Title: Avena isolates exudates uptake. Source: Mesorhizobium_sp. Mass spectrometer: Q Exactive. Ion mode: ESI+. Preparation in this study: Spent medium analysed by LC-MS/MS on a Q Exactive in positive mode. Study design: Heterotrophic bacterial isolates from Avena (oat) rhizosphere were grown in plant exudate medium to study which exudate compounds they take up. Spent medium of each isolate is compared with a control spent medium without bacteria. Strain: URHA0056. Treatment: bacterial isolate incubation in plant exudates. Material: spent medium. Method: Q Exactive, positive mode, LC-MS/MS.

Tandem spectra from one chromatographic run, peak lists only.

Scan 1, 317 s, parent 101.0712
ProductMz;Rel. Int.
59.0615;100
60.0455;5
101.0718;5

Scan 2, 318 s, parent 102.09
ProductMz;Rel. Int.
58.0662;7
59.0615;100
60.0454;5
60.0648;7
74.0974;8
84.0817;15
102.0921;29

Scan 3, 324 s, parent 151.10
ProductMz;Rel. Int.
58.0662;69
59.0741;100
81.0709;11
89.0607;45
105.0704;20
122.0321;11
123.0803;13
134.0609;76

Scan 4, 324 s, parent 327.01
ProductMz;Rel. Int.
88.0765;16
98.9850;100
174.9930;50
251.0010;14

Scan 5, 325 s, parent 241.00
ProductMz;Rel. Int.
213.9932;100
223.9774;54
232.0039;70

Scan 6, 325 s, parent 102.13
ProductMz;Rel. Int.
58.0662;7
59.0615;100
60.0454;6
60.0649;7
74.0974;12
84.0817;8
102.1285;88

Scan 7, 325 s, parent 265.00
ProductMz;Rel. Int.
223.9776;68
241.9882;100
256.0040;34

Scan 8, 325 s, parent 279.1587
ProductMz;Rel. Int.
57.0709;7
107.9673;7
149.0239;100
167.0347;10
256.0040;38
265.9989;6

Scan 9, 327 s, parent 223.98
ProductMz;Rel. Int.
95.9900;12
105.9961;11
108.1423;10
187.9422;11
196.9661;87
223.9783;100

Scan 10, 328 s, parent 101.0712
ProductMz;Rel. Int.
59.0615;100
60.0455;5
101.0717;5

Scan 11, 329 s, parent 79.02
ProductMz;Rel. Int.
61.0117;17
62.0195;6
63.9988;72
79.0222;100

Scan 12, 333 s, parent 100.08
ProductMz;Rel. Int.
55.0553;5
59.0615;100
60.0455;5
83.0864;10
100.0765;57

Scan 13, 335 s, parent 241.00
ProductMz;Rel. Int.
213.9931;100
223.9776;51
232.0038;72

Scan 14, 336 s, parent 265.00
ProductMz;Rel. Int.
223.9776;68
241.9882;100
256.0040;33

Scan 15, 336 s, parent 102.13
ProductMz;Rel. Int.
58.0662;6
59.0615;77
60.0455;4
60.0648;5
74.0975;14
84.0817;3
102.1285;100

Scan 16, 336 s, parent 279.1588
ProductMz;Rel. Int.
57.0710;8
107.9676;7
149.0239;100
167.0344;10
256.0035;47
265.9992;7

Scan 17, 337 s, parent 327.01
ProductMz;Rel. Int.
88.0765;10
98.9850;100
174.9927;44
251.0010;18

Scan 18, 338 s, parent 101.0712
ProductMz;Rel. Int.
59.0615;100
60.0455;5
101.0717;6

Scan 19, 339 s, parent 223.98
ProductMz;Rel. Int.
76.0032;10
80.0899;8
122.0540;10
137.9719;11
142.0768;9
196.9671;64
213.9577;9
223.9766;100

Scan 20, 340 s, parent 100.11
ProductMz;Rel. Int.
55.0554;4
59.0615;100
60.0455;6
83.0864;11

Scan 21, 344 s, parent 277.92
ProductMz;Rel. Int.
107.9676;100
149.0239;34
256.0039;28

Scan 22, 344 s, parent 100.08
ProductMz;Rel. Int.
55.0553;5
59.0615;100
60.0455;6
83.0865;11
100.0765;52

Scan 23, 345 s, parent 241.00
ProductMz;Rel. Int.
213.9931;100
223.9776;60
232.0039;74

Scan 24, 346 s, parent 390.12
ProductMz;Rel. Int.
57.0710;11
71.0865;21
105.0342;84
136.0398;53
149.0240;100
167.0348;28
237.0776;4
240.0656;17
268.0825;100
390.1152;14

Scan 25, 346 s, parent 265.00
ProductMz;Rel. Int.
223.9775;67
241.9881;100
256.0039;36

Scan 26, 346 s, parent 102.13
ProductMz;Rel. Int.
58.0662;4
59.0614;100
60.0455;7
60.0648;6
74.0975;10
102.1285;75

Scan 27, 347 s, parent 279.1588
ProductMz;Rel. Int.
57.0709;8
149.0239;100
167.0346;7
256.0036;33

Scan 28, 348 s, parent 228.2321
ProductMz;Rel. Int.
58.8903;2
72.0818;10
83.0869;2
84.0455;5
118.0869;13
181.9118;3
183.1135;17
228.2331;100

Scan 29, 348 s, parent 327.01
ProductMz;Rel. Int.
88.0766;20
98.9850;100
174.9928;46
251.0007;17

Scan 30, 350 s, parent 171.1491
ProductMz;Rel. Int.
72.0454;28
83.0865;5
89.0718;53
171.1498;100

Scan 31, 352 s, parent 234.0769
ProductMz;Rel. Int.
78.9313;4
88.0225;5
107.9673;9
112.0740;22
140.0747;6
144.9935;100
180.9321;5
234.0775;89

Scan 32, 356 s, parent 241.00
ProductMz;Rel. Int.
213.9931;100
223.9776;48
232.0038;75

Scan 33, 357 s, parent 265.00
ProductMz;Rel. Int.
223.9776;46
241.9882;100
256.0038;35

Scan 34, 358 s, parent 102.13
ProductMz;Rel. Int.
59.0615;100
60.0455;6
60.0649;6
74.0974;8
102.1285;65

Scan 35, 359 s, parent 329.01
ProductMz;Rel. Int.
88.0765;14
98.9850;100
174.9932;33
176.9901;12
252.9981;11

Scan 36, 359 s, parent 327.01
ProductMz;Rel. Int.
88.0765;6
98.9850;100
174.9929;60
251.0005;22

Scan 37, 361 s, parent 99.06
ProductMz;Rel. Int.
55.0554;8
57.0459;21
58.0301;2
69.0345;1
70.0664;1
81.0459;2
82.0534;23
83.0863;19
85.0632;1
99.0561;100

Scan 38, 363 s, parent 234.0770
ProductMz;Rel. Int.
112.0742;13
144.9932;77
234.0775;100

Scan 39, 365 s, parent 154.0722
ProductMz;Rel. Int.
58.0661;3
95.0613;11
126.0780;74
136.0622;19
154.0729;100

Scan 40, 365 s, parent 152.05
ProductMz;Rel. Int.
58.0662;12
59.0741;17
89.0607;2
97.0138;1
134.0606;6
152.0478;100

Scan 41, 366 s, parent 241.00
ProductMz;Rel. Int.
105.0282;4
196.9682;5
213.9932;100
223.9780;59
232.0039;67

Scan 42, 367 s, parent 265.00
ProductMz;Rel. Int.
223.9776;41
241.9882;100
256.0040;32

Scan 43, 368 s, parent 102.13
ProductMz;Rel. Int.
58.0662;5
59.0615;100
60.0455;6
60.0648;7
74.0974;13
102.1285;87

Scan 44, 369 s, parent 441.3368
ProductMz;Rel. Int.
61.9757;3
104.0495;3
173.1331;7
185.1338;5
187.1483;8
199.1488;8
201.1660;6
203.1442;21
205.1595;7
212.8948;4
223.1707;14
227.9368;4
405.3143;4
423.3281;59
424.3298;5
441.3382;100

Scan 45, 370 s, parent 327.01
ProductMz;Rel. Int.
98.9849;100
174.9925;56
251.0007;16

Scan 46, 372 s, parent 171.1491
ProductMz;Rel. Int.
72.0454;24
83.0864;5
89.0719;49
154.0866;2
171.1499;100

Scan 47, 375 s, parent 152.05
ProductMz;Rel. Int.
58.0662;12
59.0740;20
67.8877;1
77.0690;1
96.9050;1
109.9631;1
134.0605;3
152.0478;100

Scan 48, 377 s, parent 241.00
ProductMz;Rel. Int.
175.9855;5
213.9933;100
223.9775;50
232.0041;74

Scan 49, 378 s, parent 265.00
ProductMz;Rel. Int.
223.9776;44
241.9883;100
256.0039;35

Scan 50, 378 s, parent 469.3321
ProductMz;Rel. Int.
95.0865;3
145.1015;2
147.1173;2
173.0961;2
175.1503;2
183.1181;2
187.1493;3
205.1600;20
213.1289;11
223.1701;19
227.1431;4
231.1382;18
304.8574;2
375.2701;3
403.2975;2
415.3008;2
423.3284;3
433.3150;7
441.3369;3
451.3229;17
452.3287;2
469.3336;100

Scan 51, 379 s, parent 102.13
ProductMz;Rel. Int.
58.0662;5
59.0615;71
60.0454;5
60.0649;4
74.0974;13
102.1285;100

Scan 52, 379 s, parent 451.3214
ProductMz;Rel. Int.
133.1021;3
147.1171;10
171.1174;4
199.1489;3
205.1594;19
213.1280;5
227.1437;5
231.1389;12
375.2672;3
423.3257;4
433.3107;14
451.3224;100

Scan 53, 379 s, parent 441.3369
ProductMz;Rel. Int.
50.0665;3
59.9690;4
175.1487;6
187.1487;9
199.1488;22
200.1518;5
203.1442;25
205.1597;22
213.1647;4
223.1695;8
382.9904;5
405.3160;6
423.3276;62
424.3220;5
441.3371;100

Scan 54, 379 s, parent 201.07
ProductMz;Rel. Int.
51.0053;2
66.0443;3
74.0974;5
75.1006;3
95.0100;2
102.0920;15
166.8924;3
177.9813;11
201.0740;100

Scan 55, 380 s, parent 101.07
ProductMz;Rel. Int.
59.0615;100
60.0455;6
101.0717;5

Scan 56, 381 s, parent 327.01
ProductMz;Rel. Int.
98.9850;100
174.9929;57
251.0008;17

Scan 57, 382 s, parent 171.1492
ProductMz;Rel. Int.
72.0454;26
83.0865;6
89.0719;49
171.1499;100

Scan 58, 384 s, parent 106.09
ProductMz;Rel. Int.
58.0662;83
88.0765;9
89.0844;13
106.0869;100

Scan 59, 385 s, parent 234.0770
ProductMz;Rel. Int.
103.1286;6
112.0741;15
144.9935;100
228.9980;6
234.0773;92

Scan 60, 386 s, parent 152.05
ProductMz;Rel. Int.
58.0662;15
59.0741;19
61.9949;1
130.0001;2
152.0478;100

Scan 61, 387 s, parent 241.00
ProductMz;Rel. Int.
114.0511;5
158.0579;4
181.8507;4
213.9936;100
223.9776;63
232.0040;73

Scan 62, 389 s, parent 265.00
ProductMz;Rel. Int.
223.9777;43
241.9883;100
256.0038;30

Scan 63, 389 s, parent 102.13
ProductMz;Rel. Int.
58.0662;4
59.0615;29
60.0455;2
60.0648;2
72.0818;2
74.0974;13
102.1285;100
